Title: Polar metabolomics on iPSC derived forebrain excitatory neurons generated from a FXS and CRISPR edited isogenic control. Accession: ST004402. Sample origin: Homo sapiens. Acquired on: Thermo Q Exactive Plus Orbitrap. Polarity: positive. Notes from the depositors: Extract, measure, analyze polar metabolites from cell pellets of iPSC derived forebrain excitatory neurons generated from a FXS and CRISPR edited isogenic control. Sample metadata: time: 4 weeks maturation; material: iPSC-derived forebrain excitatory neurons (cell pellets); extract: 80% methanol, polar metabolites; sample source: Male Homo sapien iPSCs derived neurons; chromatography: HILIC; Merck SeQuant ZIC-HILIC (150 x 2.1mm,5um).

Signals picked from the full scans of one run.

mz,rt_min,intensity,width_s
606.084,11.34,2.8e4,10
120.056,11.34,2.7e4,26
195.113,11.34,2.4e4,12
119.093,11.34,2.0e4,23
402.840,11.36,3.9e4,79
283.165,11.36,3.1e4,34
119.049,11.36,2.1e4,15
199.108,11.36,2.0e4,25
474.825,11.39,4.5e4,80
429.279,11.39,3.9e4,128
152.057,11.39,2.5e4,55
234.149,11.39,2.1e4,35
83.050,11.39,1.9e4,31
262.907,11.41,2.4e5,86
444.031,11.41,4.3e4,22
356.075,11.41,3.2e4,9
440.825,11.41,2.0e4,10
180.138,11.41,1.6e4,7
452.843,11.43,5.1e4,54
204.007,11.43,3.2e4,81
238.144,11.43,2.5e4,12
170.129,11.43,2.4e4,26
190.163,11.43,2.3e4,17
235.080,11.43,2.0e4,18
164.070,11.43,1.7e4,47
311.269,11.46,2.5e4,9
227.102,11.46,2.4e4,28
436.866,11.48,6.0e4,51
483.992,11.48,2.9e4,35
708.511,11.48,2.7e4,13
104.037,11.48,2.7e4,41
189.160,11.51,2.9e5,17
118.083,11.51,7.5e4,57
297.242,11.51,2.3e4,16
137.984,11.51,1.9e4,9
140.071,11.53,5.2e4,39
118.099,11.53,2.4e4,45
241.179,11.53,2.2e4,22
163.098,11.53,2.2e4,15
119.093,11.53,2.0e4,17
300.891,11.56,8.3e4,86
172.146,11.56,2.2e4,38
232.169,11.56,2.1e4,42
124.938,11.58,3.2e4,81
171.138,11.58,2.7e4,42
135.077,11.58,2.4e4,68
283.165,11.58,2.4e4,67
212.082,11.58,2.2e4,26
166.098,11.58,2.1e4,23
203.107,11.58,1.8e4,30
145.170,11.58,1.7e4,10
120.066,11.60,2.4e5,44
240.925,11.60,3.3e4,76
299.949,11.60,3.1e4,76
180.138,11.60,2.1e4,10
100.112,11.63,3.8e5,9
185.990,11.63,3.3e4,36
332.884,11.63,2.9e4,39
128.144,11.63,2.5e4,35
123.092,11.63,2.4e4,42
322.965,11.63,2.4e4,28
153.091,11.63,1.9e4,19
360.883,11.63,1.9e4,19
83.061,11.65,2.9e5,113
133.097,11.65,1.9e5,20
118.082,11.65,7.1e4,46
143.048,11.65,2.8e4,7
240.171,11.65,2.2e4,9
98.985,11.65,2.1e4,46
300.983,11.68,7.5e4,87
220.170,11.68,2.8e4,25
181.097,11.68,2.3e4,25
168.077,11.68,2.2e4,16
170.093,11.68,2.2e4,9
398.265,11.68,2.2e4,15
100.112,11.70,3.6e5,10
354.866,11.70,6.7e4,84
244.896,11.70,3.1e4,79
265.139,11.70,3.0e4,36
228.196,11.70,2.3e4,13
74.077,11.70,1.7e4,9
114.092,11.72,4.0e5,10
369.249,11.72,6.9e4,15
395.893,11.72,4.1e4,74
156.150,11.72,2.5e4,68
184.169,11.72,1.8e4,16
379.916,11.75,7.9e4,81
74.095,11.75,6.9e4,33
259.957,11.75,4.6e4,89
354.035,11.75,4.1e4,77
185.128,11.75,4.0e4,25
293.945,11.75,3.8e4,128
116.002,11.75,1.8e4,22
194.113,11.75,1.7e4,9
458.848,11.77,7.7e4,57
496.807,11.77,3.7e4,76
167.107,11.77,2.0e4,13
167.093,11.77,1.7e4,22
237.955,11.80,3.2e4,87
251.200,11.80,2.5e4,12
